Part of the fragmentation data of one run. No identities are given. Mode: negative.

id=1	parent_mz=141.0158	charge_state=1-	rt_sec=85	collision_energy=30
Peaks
1. 109.066 / 81
2. 114.009 / 100
3. 138.134 / 78

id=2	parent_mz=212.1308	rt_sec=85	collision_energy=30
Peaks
1. 92.049 / 31
2. 136.043 / 24
3. 141.000 / 31
4. 146.096 / 47
5. 148.112 / 100
6. 156.011 / 19

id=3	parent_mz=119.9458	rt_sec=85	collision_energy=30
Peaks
1. 71.319 / 86
2. 88.418 / 99
3. 90.440 / 100

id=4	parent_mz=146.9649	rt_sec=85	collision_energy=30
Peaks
1. 73.099 / 79
2. 80.872 / 95
3. 115.108 / 100
4. 115.753 / 96

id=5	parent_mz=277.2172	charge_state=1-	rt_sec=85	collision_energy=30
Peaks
1. 72.961 / 1
2. 194.955 / 1
3. 233.227 / 1
4. 277.217 / 100

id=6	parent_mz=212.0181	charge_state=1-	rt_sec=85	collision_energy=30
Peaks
1. 92.049 / 27
2. 134.027 / 6
3. 136.043 / 22
4. 141.000 / 32
5. 146.096 / 44
6. 148.112 / 100
7. 156.012 / 21
8. 212.015 / 7

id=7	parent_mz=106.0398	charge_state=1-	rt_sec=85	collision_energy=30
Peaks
1. 70.895 / 3
2. 77.909 / 2
3. 106.040 / 100

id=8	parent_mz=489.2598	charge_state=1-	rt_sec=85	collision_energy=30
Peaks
1. 205.159 / 6
2. 283.112 / 1
3. 473.228 / 1
4. 489.260 / 100

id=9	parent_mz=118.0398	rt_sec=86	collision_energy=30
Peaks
1. 91.029 / 42
2. 100.925 / 13
3. 118.040 / 100

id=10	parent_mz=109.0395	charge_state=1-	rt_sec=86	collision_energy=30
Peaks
1. 73.914 / 12
2. 82.029 / 27
3. 109.039 / 100

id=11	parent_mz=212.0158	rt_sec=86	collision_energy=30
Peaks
1. 92.049 / 28
2. 136.043 / 22
3. 141.000 / 28
4. 146.096 / 43
5. 148.112 / 100
6. 156.011 / 18

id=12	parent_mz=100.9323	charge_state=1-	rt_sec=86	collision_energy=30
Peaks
1. 99.148 / 3
2. 100.932 / 100

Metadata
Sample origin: Homo sapiens
Acquired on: Thermo Q Exactive HF hybrid Orbitrap
Preparation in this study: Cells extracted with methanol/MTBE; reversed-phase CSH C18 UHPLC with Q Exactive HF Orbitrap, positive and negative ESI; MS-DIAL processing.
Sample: treatment: fatty acid supplementation; material: iPSC-derived cardiomyocytes; genotype: HADHA mutant; time: 6 days; method: reversed phase C18, negative mode; mass range: lowmz
Project: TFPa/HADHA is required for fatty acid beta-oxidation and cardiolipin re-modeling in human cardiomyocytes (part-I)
